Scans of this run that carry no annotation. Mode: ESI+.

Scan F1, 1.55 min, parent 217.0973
97.026 (9), 127.109 (11), 130.061 (11), 133.036 (16), 144.080 (53), 145.083 (19), 151.938 (18), 158.958 (10), 170.969 (11), 174.945 (9), 188.921 (10), 200.019 (12), 211.128 (12), 217.098 (100)

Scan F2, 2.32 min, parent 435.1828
105.067 (13), 117.052 (12), 156.078 (12), 166.111 (12), 199.064 (16), 215.062 (15), 225.082 (13), 255.110 (12), 283.069 (15), 284.053 (13), 312.195 (13), 315.117 (23), 383.124 (14), 435.185 (100)

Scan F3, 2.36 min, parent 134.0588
79.052 (8), 106.070 (14), 116.050 (12), 134.057 (100)

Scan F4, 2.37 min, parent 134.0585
106.063 (15), 107.066 (5), 134.059 (100)

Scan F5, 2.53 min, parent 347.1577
125.071 (8), 151.022 (8), 168.080 (9), 170.140 (8), 175.128 (9), 204.060 (17), 209.053 (9), 259.156 (8), 270.114 (16), 293.103 (9), 329.102 (8), 345.139 (57), 345.184 (14), 347.157 (100)

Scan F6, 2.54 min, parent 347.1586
86.097 (12), 116.070 (11), 125.060 (10), 125.074 (14), 168.076 (10), 202.085 (17), 205.076 (10), 228.111 (10), 242.080 (10), 288.090 (10), 310.145 (11), 318.141 (10), 345.148 (20), 347.158 (100)

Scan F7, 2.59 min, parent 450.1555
91.058 (14), 135.079 (13), 137.061 (9), 165.071 (9), 176.067 (8), 224.078 (20), 237.096 (9), 253.073 (10), 265.082 (11), 269.096 (9), 282.080 (14), 406.157 (10), 432.147 (14), 450.157 (100)

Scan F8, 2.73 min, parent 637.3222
210.116 (8), 211.122 (12), 225.136 (7), 269.129 (15), 270.134 (8), 271.143 (10), 283.141 (7), 284.151 (7), 285.161 (13), 329.150 (9), 343.166 (69), 344.172 (100), 345.179 (16), 637.323 (68)

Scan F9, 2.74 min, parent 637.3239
211.120 (3), 269.127 (5), 270.137 (4), 271.144 (6), 283.146 (3), 284.153 (3), 285.160 (6), 329.149 (3), 343.165 (35), 344.173 (45), 345.175 (10), 469.261 (6), 512.241 (5), 637.323 (100)

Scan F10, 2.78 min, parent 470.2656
83.087 (7), 180.100 (8), 197.107 (15), 198.113 (12), 199.123 (13), 208.107 (5), 211.122 (7), 213.125 (6), 272.147 (11), 285.157 (13), 345.182 (50), 346.187 (7), 468.310 (7), 470.267 (100)

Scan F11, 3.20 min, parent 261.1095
85.063 (9), 90.947 (7), 95.084 (6), 138.035 (10), 149.133 (5), 190.110 (7), 191.102 (6), 230.094 (5), 232.037 (5), 243.120 (8), 250.135 (7), 252.141 (8), 258.155 (9), 261.108 (100)

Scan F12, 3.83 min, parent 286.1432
114.953 (6), 115.053 (60), 116.060 (7), 135.043 (21), 143.048 (26), 171.045 (20), 173.050 (7), 186.965 (6), 201.055 (60), 202.058 (13), 220.031 (6), 223.173 (7), 268.145 (8), 286.146 (100)

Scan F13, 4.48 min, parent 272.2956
111.116 (4), 180.990 (3), 196.109 (3), 212.246 (3), 213.122 (5), 235.013 (3), 242.077 (5), 244.013 (3), 254.282 (79), 255.282 (37), 259.209 (4), 270.033 (3), 270.309 (4), 272.297 (100)

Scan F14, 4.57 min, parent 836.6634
158.980 (18), 200.066 (31), 228.061 (17), 232.101 (16), 301.177 (15), 329.044 (32), 393.181 (14), 493.253 (14), 510.870 (26), 526.864 (16), 582.857 (94), 583.861 (27), 737.407 (17), 836.656 (100)

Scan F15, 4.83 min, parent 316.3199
95.082 (9), 103.125 (8), 118.025 (7), 200.996 (5), 238.257 (6), 256.259 (8), 280.162 (7), 280.304 (27), 281.300 (6), 298.311 (100), 299.315 (33), 306.188 (6), 308.154 (6), 316.323 (79)

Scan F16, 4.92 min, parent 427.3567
97.063 (19), 147.116 (23), 175.146 (33), 189.163 (51), 193.158 (43), 201.163 (30), 205.158 (100), 207.174 (45), 219.174 (33), 221.190 (25), 233.190 (34), 326.270 (19), 409.346 (64), 427.359 (76)

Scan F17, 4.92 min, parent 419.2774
107.083 (6), 121.094 (6), 127.055 (5), 128.069 (6), 161.130 (7), 163.146 (5), 173.127 (6), 201.162 (7), 240.170 (5), 348.897 (5), 363.222 (5), 381.277 (5), 398.897 (7), 419.277 (100)

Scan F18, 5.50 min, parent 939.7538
321.210 (21), 322.214 (4), 339.221 (100), 340.225 (22), 341.220 (4), 343.211 (4), 345.237 (7), 357.231 (93), 358.234 (17), 359.234 (4), 375.241 (33), 376.243 (7), 639.488 (81), 640.494 (22)

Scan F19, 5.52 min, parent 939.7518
321.209 (14), 322.213 (4), 339.220 (72), 340.221 (14), 341.241 (4), 345.236 (8), 355.209 (3), 357.230 (100), 358.236 (14), 359.240 (4), 375.241 (29), 376.246 (4), 639.484 (56), 640.486 (20)

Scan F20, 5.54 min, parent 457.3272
145.099 (5), 157.013 (5), 175.086 (5), 191.987 (8), 195.133 (7), 207.174 (8), 217.063 (6), 236.183 (12), 275.233 (7), 323.265 (5), 362.069 (7), 399.220 (5), 455.301 (9), 457.327 (100)

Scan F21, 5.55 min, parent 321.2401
176.158 (6), 185.161 (5), 246.232 (7), 248.147 (8), 274.090 (3), 290.190 (6), 298.256 (9), 303.239 (5), 319.225 (6), 321.239 (100)

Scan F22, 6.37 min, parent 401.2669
123.115 (3), 125.021 (7), 149.123 (2), 191.183 (3), 217.187 (2), 289.710 (3), 317.190 (3), 357.207 (2), 361.074 (2), 376.204 (2), 399.203 (3), 399.319 (5), 399.355 (2), 401.268 (100)

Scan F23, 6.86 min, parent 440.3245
107.082 (7), 119.086 (9), 123.115 (9), 132.084 (6), 133.100 (8), 152.114 (6), 158.037 (7), 177.168 (9), 189.129 (6), 353.150 (6), 409.359 (8), 427.351 (6), 437.387 (9), 440.327 (100)

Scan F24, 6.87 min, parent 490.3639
141.067 (4), 449.338 (72), 450.345 (17), 467.350 (100), 468.359 (24), 487.376 (5), 488.366 (4)

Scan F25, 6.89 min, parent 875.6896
81.068 (6), 83.084 (6), 170.089 (5), 232.043 (6), 377.315 (5), 418.094 (5), 428.354 (5), 449.337 (82), 449.682 (5), 450.345 (42), 451.341 (9), 467.269 (5), 467.351 (100), 468.351 (38)

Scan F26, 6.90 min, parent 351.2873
135.079 (3), 140.986 (2), 147.020 (2), 169.134 (5), 183.062 (4), 209.079 (3), 310.124 (3), 349.278 (10), 351.290 (100)

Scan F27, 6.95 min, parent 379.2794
85.097 (14), 377.272 (9), 379.278 (100)

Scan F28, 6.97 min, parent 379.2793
161.129 (5), 178.089 (8), 198.051 (8), 198.993 (5), 255.207 (9), 257.091 (8), 275.029 (8), 288.038 (6), 322.290 (7), 331.255 (7), 339.189 (5), 339.317 (5), 377.300 (14), 379.282 (100)

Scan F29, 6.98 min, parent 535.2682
142.025 (16), 391.189 (8), 397.380 (8), 404.193 (6), 405.212 (8), 406.211 (6), 407.222 (8), 419.223 (10), 421.237 (9), 435.251 (5), 437.273 (5), 447.216 (12), 449.232 (7), 535.271 (100)

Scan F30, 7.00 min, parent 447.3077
81.070 (8), 83.083 (7), 130.083 (6), 164.111 (8), 176.085 (5), 187.153 (10), 207.097 (5), 217.118 (5), 219.204 (6), 399.326 (7), 423.227 (7), 429.314 (5), 445.333 (5), 447.307 (100)

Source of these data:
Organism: Homo sapiens
Mass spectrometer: maXis
Clinical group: healthy
Material: feces
Extract: methanol-water (1:1)
Method: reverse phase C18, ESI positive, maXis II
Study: twin study
Repository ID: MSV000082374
